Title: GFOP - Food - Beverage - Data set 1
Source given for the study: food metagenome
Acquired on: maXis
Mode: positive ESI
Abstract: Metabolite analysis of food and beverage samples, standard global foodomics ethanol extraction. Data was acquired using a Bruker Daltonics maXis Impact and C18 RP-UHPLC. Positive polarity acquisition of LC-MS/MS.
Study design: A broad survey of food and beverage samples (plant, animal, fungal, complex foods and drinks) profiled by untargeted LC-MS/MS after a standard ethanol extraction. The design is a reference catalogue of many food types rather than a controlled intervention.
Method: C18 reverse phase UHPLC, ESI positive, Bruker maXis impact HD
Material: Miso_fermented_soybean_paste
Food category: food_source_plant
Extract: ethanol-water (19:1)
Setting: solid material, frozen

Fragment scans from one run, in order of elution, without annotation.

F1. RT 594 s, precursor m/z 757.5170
(184.073 1.000);(185.078 0.060);(577.518 0.070);(757.516 0.471)

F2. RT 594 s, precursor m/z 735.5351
(99.079 0.046);(108.087 0.085);(117.092 0.051);(137.105 0.062);(157.122 0.059);(175.134 0.141);(184.073 1.000);(185.075 0.049);(233.173 0.061);(291.213 0.048);(591.536 0.381);(592.536 0.285);(732.550 0.076);(732.613 0.042)

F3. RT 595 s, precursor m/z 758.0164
(184.073 1.000);(185.076 0.054);(505.336 0.023);(577.520 0.077);(758.020 0.426)

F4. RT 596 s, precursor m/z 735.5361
(99.080 0.036);(108.087 0.077);(117.092 0.109);(137.105 0.067);(157.127 0.074);(166.129 0.044);(175.134 0.080);(184.074 1.000);(185.078 0.094);(233.176 0.076);(591.534 0.459);(592.540 0.207);(593.534 0.078);(732.547 0.055)

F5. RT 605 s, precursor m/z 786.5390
(184.073 1.000);(185.076 0.073);(339.290 0.021);(603.534 0.231);(604.537 0.081);(784.582 0.056);(786.537 0.370)

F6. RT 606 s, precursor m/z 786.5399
(184.073 1.000);(185.077 0.047);(505.334 0.020);(603.535 0.212);(604.539 0.095);(784.586 0.045);(786.539 0.524)

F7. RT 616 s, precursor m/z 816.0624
(117.091 0.021);(184.069 0.017);(186.123 0.023);(331.215 0.013);(389.255 0.033);(447.297 0.043);(505.340 0.037);(563.382 0.022);(621.417 0.018);(675.557 0.023);(679.453 0.023);(738.495 0.013);(814.552 0.015);(816.061 1.000)

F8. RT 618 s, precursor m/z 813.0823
(117.092 0.333);(157.105 0.257);(184.074 0.848);(186.124 0.189);(207.998 1.000);(447.291 0.384);(505.336 0.296);(563.377 0.372);(603.537 0.200);(621.416 0.271);(627.532 0.207);(679.463 0.248);(737.501 0.230);(795.537 0.186)

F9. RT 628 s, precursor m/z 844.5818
(117.093 0.019);(175.129 0.015);(186.124 0.026);(389.254 0.020);(447.293 0.021);(505.329 0.021);(563.373 0.039);(621.419 0.016);(675.555 0.152);(676.560 0.056);(679.456 0.031);(701.571 0.019);(737.499 0.014);(844.580 1.000)

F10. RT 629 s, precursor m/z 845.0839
(117.092 0.029);(157.104 0.022);(389.250 0.034);(447.296 0.030);(505.337 0.035);(563.375 0.036);(621.418 0.040);(675.553 0.094);(676.559 0.030);(679.461 0.037);(737.495 0.021);(795.543 0.022);(843.568 0.022);(845.082 1.000)

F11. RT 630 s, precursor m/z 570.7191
(146.914 0.043);(438.288 0.046);(570.718 1.000)

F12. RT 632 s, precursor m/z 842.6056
(117.093 0.364);(157.103 0.383);(175.136 0.319);(186.123 0.379);(389.248 0.430);(447.291 0.314);(505.335 0.622);(563.373 0.554);(621.416 0.541);(675.548 1.000);(676.557 0.551);(679.459 0.432);(737.498 0.426);(795.546 0.351)

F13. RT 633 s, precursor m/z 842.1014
(117.090 0.190);(175.134 0.157);(186.125 0.266);(233.176 0.173);(389.251 0.321);(447.296 0.340);(505.337 0.239);(563.378 0.343);(621.418 0.345);(675.550 1.000);(676.552 0.346);(677.558 0.176);(737.501 0.193);(795.540 0.254)

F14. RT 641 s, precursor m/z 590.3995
(389.250 0.043);(447.290 0.047);(505.329 0.035);(563.400 0.029);(587.548 0.040);(590.400 1.000)

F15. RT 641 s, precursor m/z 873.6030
(117.091 0.026);(157.106 0.020);(215.145 0.017);(389.250 0.027);(447.295 0.037);(505.333 0.034);(563.373 0.044);(621.422 0.025);(679.461 0.025);(701.576 0.017);(702.572 0.054);(737.505 0.038);(795.544 0.018);(873.603 1.000)

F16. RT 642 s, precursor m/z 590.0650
(190.903 0.019);(365.105 0.019);(389.251 0.025);(438.791 0.022);(447.294 0.039);(505.339 0.026);(563.375 0.024);(587.553 0.041);(590.065 1.000)

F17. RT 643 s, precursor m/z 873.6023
(175.133 0.020);(186.123 0.024);(215.145 0.018);(389.247 0.018);(447.295 0.027);(505.334 0.035);(563.376 0.025);(621.417 0.030);(679.466 0.024);(701.573 0.017);(702.572 0.035);(737.503 0.027);(795.538 0.015);(873.602 1.000)

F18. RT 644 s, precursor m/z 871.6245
(117.092 0.327);(175.133 0.221);(186.122 0.411);(389.251 0.280);(447.294 0.480);(505.336 0.541);(563.376 0.500);(621.421 0.516);(622.418 0.224);(679.463 0.603);(701.572 1.000);(702.578 0.403);(737.500 0.433);(795.543 0.340)

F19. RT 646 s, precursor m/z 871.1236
(117.092 0.334);(157.104 0.305);(175.134 0.223);(186.123 0.330);(389.259 0.224);(447.288 0.228);(505.337 0.383);(563.376 0.346);(621.425 0.254);(679.462 0.204);(701.571 1.000);(702.576 0.383);(737.512 0.353);(795.541 0.235)

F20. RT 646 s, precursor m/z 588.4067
(389.250 0.226);(447.291 0.427);(475.995 0.228);(525.353 0.206);(558.018 1.000);(586.047 0.473)

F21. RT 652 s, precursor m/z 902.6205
(99.081 0.025);(157.119 0.028);(175.133 0.025);(186.124 0.020);(233.172 0.021);(389.253 0.025);(447.293 0.048);(505.335 0.042);(563.375 0.022);(621.409 0.050);(737.509 0.019);(795.535 0.020);(853.578 0.022);(902.624 1.000)

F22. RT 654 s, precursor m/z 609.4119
(117.091 0.020);(351.222 0.016);(380.247 0.013);(389.254 0.015);(409.266 0.026);(409.768 0.021);(438.292 0.014);(447.292 0.023);(505.325 0.026);(563.385 0.022);(609.411 1.000)

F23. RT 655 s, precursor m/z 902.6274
(117.092 0.016);(157.102 0.017);(175.136 0.023);(186.124 0.022);(389.252 0.040);(447.298 0.032);(505.340 0.031);(621.418 0.048);(679.461 0.035);(737.505 0.022);(795.549 0.032);(853.582 0.018);(854.588 0.018);(902.623 1.000)

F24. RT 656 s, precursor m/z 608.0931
(380.237 0.253);(389.248 0.492);(400.275 0.279);(409.269 0.492);(429.285 0.325);(438.289 0.520);(438.788 0.340);(447.293 1.000);(448.293 0.232);(467.306 0.440);(496.334 0.250);(505.335 0.885);(563.375 0.719);(603.418 0.250)

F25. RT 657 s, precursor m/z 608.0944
(117.091 0.372);(313.197 0.386);(331.205 0.583);(351.226 0.333);(371.243 0.327);(380.243 0.561);(389.250 0.620);(409.270 0.370);(438.286 0.803);(447.295 1.000);(467.308 0.521);(505.334 0.968);(506.344 0.356);(563.376 0.968)

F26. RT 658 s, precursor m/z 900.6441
(117.091 0.568);(157.103 0.401);(186.123 0.670);(215.146 0.604);(233.174 0.414);(389.250 0.557);(447.294 0.784);(505.333 1.000);(563.379 0.656);(621.422 0.652);(679.461 0.932);(737.501 0.688);(795.543 0.566);(853.589 0.593)

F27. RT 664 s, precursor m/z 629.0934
(447.293 0.052);(505.339 0.075);(629.094 1.000)

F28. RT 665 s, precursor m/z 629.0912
(117.092 0.019);(380.240 0.024);(389.252 0.027);(409.271 0.022);(438.289 0.017);(438.784 0.019);(445.268 0.014);(447.283 0.018);(505.337 0.034);(525.857 0.017);(621.414 0.028);(629.093 1.000)

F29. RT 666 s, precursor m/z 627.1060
(331.204 0.065);(380.245 0.103);(389.249 0.122);(409.271 0.068);(438.281 0.068);(438.789 0.070);(447.289 0.073);(505.339 0.083);(542.017 0.144);(560.014 0.078);(621.417 0.068);(623.032 0.135);(624.032 1.000);(625.043 0.191)

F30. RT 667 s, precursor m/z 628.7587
(351.221 0.013);(371.244 0.012);(380.244 0.018);(389.255 0.029);(409.264 0.022);(438.283 0.015);(447.294 0.037);(467.810 0.012);(496.327 0.019);(505.335 0.034);(563.373 0.021);(564.382 0.013);(621.419 0.031);(628.759 1.000)

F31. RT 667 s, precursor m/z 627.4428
(117.092 0.162);(190.901 0.130);(380.247 0.095);(389.249 0.154);(409.264 0.193);(438.288 0.143);(438.789 0.084);(447.297 0.194);(467.310 0.148);(496.332 0.130);(563.378 0.162);(621.420 0.207);(624.035 1.000);(625.035 0.153)

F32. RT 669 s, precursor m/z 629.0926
(117.090 0.018);(186.125 0.015);(389.249 0.027);(409.267 0.027);(409.768 0.011);(438.292 0.024);(447.291 0.029);(448.300 0.013);(496.333 0.020);(505.336 0.029);(563.379 0.026);(621.422 0.015);(622.424 0.012);(629.093 1.000)

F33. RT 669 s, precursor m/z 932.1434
(117.090 0.025);(157.107 0.011);(175.132 0.014);(215.145 0.013);(389.250 0.026);(447.294 0.030);(505.336 0.021);(563.375 0.042);(621.417 0.033);(679.464 0.033);(737.503 0.023);(795.544 0.019);(853.595 0.013);(932.146 1.000)

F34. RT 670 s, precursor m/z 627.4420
(117.092 0.166);(175.134 0.230);(380.249 0.197);(389.250 0.261);(409.266 0.353);(438.291 0.339);(447.293 0.497);(467.306 0.231);(496.326 0.160);(505.332 0.273);(563.374 0.312);(564.380 0.155);(621.422 0.309);(624.034 1.000)

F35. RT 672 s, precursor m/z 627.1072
(175.133 0.148);(380.249 0.220);(389.250 0.221);(409.266 0.275);(438.286 0.269);(447.293 0.295);(467.308 0.181);(467.810 0.170);(496.331 0.184);(505.336 0.243);(563.378 0.265);(621.416 0.240);(624.034 1.000);(625.037 0.203)

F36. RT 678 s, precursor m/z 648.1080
(157.125 0.021);(264.271 0.050);(380.250 0.029);(389.252 0.031);(438.291 0.024);(447.291 0.025);(467.301 0.024);(467.810 0.026);(496.332 0.028);(505.322 0.020);(563.375 0.026);(621.426 0.024);(648.107 1.000)

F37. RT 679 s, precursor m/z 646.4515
(117.092 0.476);(389.248 0.619);(409.266 0.714);(438.290 0.798);(447.288 0.554);(505.340 0.714);(563.375 1.000);(621.422 0.560)

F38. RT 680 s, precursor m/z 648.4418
(117.092 0.014);(264.268 0.021);(389.251 0.032);(409.264 0.035);(409.765 0.012);(438.286 0.037);(447.293 0.030);(496.829 0.020);(505.341 0.018);(554.876 0.011);(563.379 0.023);(621.410 0.016);(622.418 0.012);(648.442 1.000)

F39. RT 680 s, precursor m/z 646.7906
(117.092 0.401);(175.132 0.338);(186.123 0.350);(264.266 0.363);(389.236 0.385);(409.284 0.414);(438.286 0.860);(438.790 0.433);(447.290 1.000);(467.315 0.322);(496.327 0.344);(505.339 0.637);(563.371 0.427);(621.422 0.500)

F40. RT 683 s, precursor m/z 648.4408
(264.267 0.023);(351.225 0.017);(380.249 0.015);(389.250 0.027);(409.267 0.023);(438.288 0.024);(447.297 0.029);(467.309 0.016);(496.330 0.012);(505.332 0.021);(563.373 0.013);(621.420 0.019);(622.424 0.011);(648.441 1.000)

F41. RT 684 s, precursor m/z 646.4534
(264.267 0.662);(351.224 0.684);(351.725 0.489);(380.249 0.845);(389.251 0.810);(409.266 0.837);(438.286 1.000);(447.293 0.951);(467.309 0.921);(467.814 0.648);(496.329 0.635);(505.335 0.921);(563.376 0.597);(621.417 0.719)

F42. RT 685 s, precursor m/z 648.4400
(264.269 0.025);(380.243 0.018);(389.251 0.019);(409.267 0.029);(438.289 0.021);(438.791 0.014);(447.290 0.024);(467.305 0.014);(496.331 0.012);(505.336 0.019);(525.349 0.012);(563.378 0.019);(621.418 0.022);(648.440 1.000)

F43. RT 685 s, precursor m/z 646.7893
(264.268 0.578);(351.228 0.358);(380.244 0.890);(389.252 0.591);(409.264 0.698);(438.288 0.926);(438.790 0.369);(447.294 0.835);(467.308 0.565);(467.806 0.408);(505.335 1.000);(525.349 0.382);(563.382 0.489);(621.417 0.717)

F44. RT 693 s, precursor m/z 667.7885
(284.816 0.033);(447.292 0.035);(648.110 0.089);(648.773 0.035);(667.788 1.000)

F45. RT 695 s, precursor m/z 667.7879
(117.089 0.021);(313.197 0.016);(371.238 0.017);(389.254 0.022);(409.266 0.024);(447.290 0.033);(467.316 0.029);(467.810 0.016);(487.324 0.015);(505.339 0.030);(525.348 0.023);(621.415 0.018);(648.442 0.015);(667.788 1.000)

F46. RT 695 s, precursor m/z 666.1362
(117.093 0.393);(351.236 0.417);(380.243 0.421);(389.251 0.467);(409.262 0.632);(409.770 0.512);(438.288 0.678);(447.293 0.628);(448.295 0.417);(467.309 0.690);(505.329 0.434);(525.350 0.455);(564.391 0.479);(621.418 1.000)

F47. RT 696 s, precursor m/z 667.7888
(313.197 0.012);(380.246 0.018);(389.249 0.025);(409.273 0.017);(409.766 0.012);(438.290 0.030);(447.291 0.019);(467.312 0.022);(496.330 0.032);(505.333 0.016);(525.354 0.015);(563.382 0.025);(621.419 0.015);(667.788 1.000)

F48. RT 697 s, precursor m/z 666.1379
(313.196 0.588);(351.222 0.395);(371.244 0.506);(380.244 0.625);(409.267 0.719);(438.290 1.000);(438.789 0.646);(447.299 0.597);(467.310 0.652);(467.813 0.784);(505.334 0.611);(525.352 0.398);(563.372 0.564);(621.414 0.702)

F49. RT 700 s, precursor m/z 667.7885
(351.225 0.015);(380.249 0.015);(389.251 0.018);(409.266 0.032);(409.767 0.018);(438.289 0.032);(438.789 0.011);(447.291 0.020);(467.308 0.020);(496.326 0.015);(505.336 0.019);(563.376 0.020);(621.422 0.022);(667.788 1.000)

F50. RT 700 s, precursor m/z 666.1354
(117.091 0.476);(157.120 0.451);(380.743 0.469);(389.249 0.765);(409.272 0.818);(409.766 0.451);(438.288 0.785);(447.289 0.923);(467.306 1.000);(496.329 0.444);(496.829 0.499);(505.338 0.469);(525.352 0.538);(621.413 0.786)

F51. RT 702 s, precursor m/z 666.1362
(117.089 0.523);(371.241 0.412);(380.247 0.663);(389.251 0.611);(409.265 1.000);(409.766 0.422);(438.284 0.919);(447.294 0.698);(467.306 0.925);(496.326 0.391);(505.338 0.843);(525.349 0.499);(563.375 0.476);(621.420 0.715)

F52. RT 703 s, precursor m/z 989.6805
(175.131 0.027);(447.291 0.025);(505.336 0.031);(563.379 0.024);(621.424 0.039);(650.421 0.023);(737.496 0.025);(989.686 1.000)

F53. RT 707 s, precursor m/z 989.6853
(447.293 0.049);(795.555 0.043);(853.595 0.044);(989.685 1.000)

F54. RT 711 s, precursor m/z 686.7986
(117.091 0.022);(175.134 0.023);(380.245 0.037);(389.247 0.032);(409.773 0.030);(448.297 0.021);(467.312 0.036);(496.329 0.043);(525.348 0.029);(621.423 0.030);(667.454 0.041);(668.119 0.024);(679.464 0.022);(686.796 1.000)

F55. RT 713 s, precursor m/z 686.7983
(117.094 0.016);(389.247 0.023);(409.268 0.030);(438.286 0.028);(438.789 0.022);(447.290 0.030);(467.307 0.041);(496.326 0.021);(505.330 0.023);(563.378 0.034);(621.414 0.018);(671.116 0.017);(679.468 0.018);(686.797 1.000)

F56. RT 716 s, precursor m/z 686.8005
(351.226 0.016);(380.249 0.020);(389.252 0.027);(409.265 0.027);(438.287 0.032);(447.291 0.031);(467.307 0.025);(496.331 0.016);(525.351 0.020);(554.373 0.016);(563.379 0.030);(621.417 0.024);(679.461 0.022);(686.800 1.000)

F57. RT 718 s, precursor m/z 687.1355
(117.090 0.015);(389.250 0.017);(409.266 0.031);(438.287 0.022);(447.293 0.020);(467.307 0.028);(496.332 0.019);(496.828 0.014);(505.339 0.019);(563.377 0.015);(621.413 0.019);(679.458 0.018);(685.435 0.025);(687.135 1.000)

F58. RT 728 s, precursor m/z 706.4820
(447.295 0.076);(475.292 0.053);(554.373 0.054);(686.794 0.095);(687.133 0.181);(687.482 0.100);(690.457 0.065);(706.482 1.000)

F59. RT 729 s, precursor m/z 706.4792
(438.287 0.047);(447.288 0.027);(475.294 0.027);(533.336 0.032);(539.344 0.030);(621.421 0.030);(679.466 0.036);(686.799 0.038);(687.136 0.031);(690.135 0.029);(690.457 0.042);(690.803 0.031);(706.480 1.000)

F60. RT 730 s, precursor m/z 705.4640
(409.268 0.143);(447.294 0.089);(496.830 0.098);(679.477 0.097);(687.134 0.112);(690.794 0.106);(705.468 1.000)

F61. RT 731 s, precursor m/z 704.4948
(117.090 0.729);(389.243 0.674);(438.279 0.752);(467.311 1.000);(525.354 0.706);(525.853 0.620);(690.471 0.884)

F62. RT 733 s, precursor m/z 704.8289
(99.083 0.498);(342.216 0.512);(389.248 1.000);(409.273 0.914);(438.286 0.651);(438.796 0.641);(447.289 0.541);(467.312 0.823);(467.815 0.526);(505.336 0.622);(525.847 0.622);(621.423 0.531);(679.458 0.833);(690.469 0.479)

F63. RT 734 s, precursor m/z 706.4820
(186.121 0.015);(371.241 0.015);(389.255 0.025);(409.268 0.048);(409.770 0.018);(438.289 0.034);(447.296 0.025);(467.306 0.019);(467.806 0.021);(496.327 0.029);(496.835 0.019);(505.337 0.017);(679.458 0.028);(706.483 1.000)

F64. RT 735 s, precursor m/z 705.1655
(233.170 0.315);(380.245 0.539);(389.252 0.609);(409.269 0.582);(438.290 0.965);(447.292 0.539);(467.307 1.000);(496.331 0.692);(496.834 0.633);(505.333 0.445);(525.351 0.464);(525.848 0.331);(621.417 0.331);(679.457 0.534)

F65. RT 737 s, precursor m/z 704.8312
(380.248 0.824);(389.250 0.620);(409.268 1.000);(438.286 0.700);(438.788 0.633);(447.297 0.878);(467.309 0.863);(496.327 0.690);(496.831 0.654);(505.335 0.850);(525.349 0.545);(563.384 0.597);(621.419 0.582);(679.457 0.586)

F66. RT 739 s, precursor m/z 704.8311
(380.246 0.777);(389.249 0.546);(409.263 0.653);(438.287 1.000);(438.793 0.660);(447.294 0.523);(467.309 0.792);(467.810 0.530);(496.326 0.514);(496.833 0.354);(505.331 0.450);(525.354 0.647);(621.412 0.356);(679.458 0.618)

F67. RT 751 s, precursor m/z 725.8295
(186.126 0.041);(438.776 0.063);(686.433 0.042);(706.140 0.044);(725.827 1.000)

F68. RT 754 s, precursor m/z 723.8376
(244.167 0.440);(380.252 0.488);(389.254 0.818);(409.267 0.641);(438.284 1.000);(447.287 0.421);(496.329 0.421);(525.347 0.440);(554.375 0.402)

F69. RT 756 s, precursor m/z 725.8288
(342.219 0.018);(380.250 0.017);(380.743 0.017);(389.248 0.017);(409.267 0.016);(438.289 0.022);(438.779 0.014);(467.308 0.032);(496.327 0.021);(505.330 0.020);(525.355 0.022);(621.428 0.021);(679.468 0.025);(725.828 1.000)

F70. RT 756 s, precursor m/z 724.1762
(157.128 0.469);(380.248 0.706);(389.244 0.995);(409.268 1.000);(438.289 0.691);(447.290 0.706);(467.304 0.928);(467.812 0.510);(496.333 0.665);(505.326 0.526);(524.339 0.464);(525.840 0.531);(563.375 0.572);(612.411 0.510)

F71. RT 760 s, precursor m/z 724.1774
(351.725 0.324);(409.264 0.743);(409.771 0.404);(438.283 0.990);(438.792 0.358);(447.290 0.438);(467.308 1.000);(496.330 0.543);(496.834 0.344);(525.351 0.423);(525.852 0.394);(621.418 0.519);(679.466 0.572);(685.433 0.336)

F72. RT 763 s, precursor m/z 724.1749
(117.091 0.463);(186.125 0.513);(389.252 0.752);(409.266 0.939);(438.286 0.877);(447.288 0.713);(467.308 1.000);(467.811 0.428);(496.324 0.798);(505.335 0.423);(554.370 0.700);(554.875 0.601);(621.412 0.519);(679.458 0.606)

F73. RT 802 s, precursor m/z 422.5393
(131.001 1.000);(149.012 0.650);(167.026 0.316);(297.495 0.269);(307.489 0.285);(327.497 0.209);(376.514 0.329)
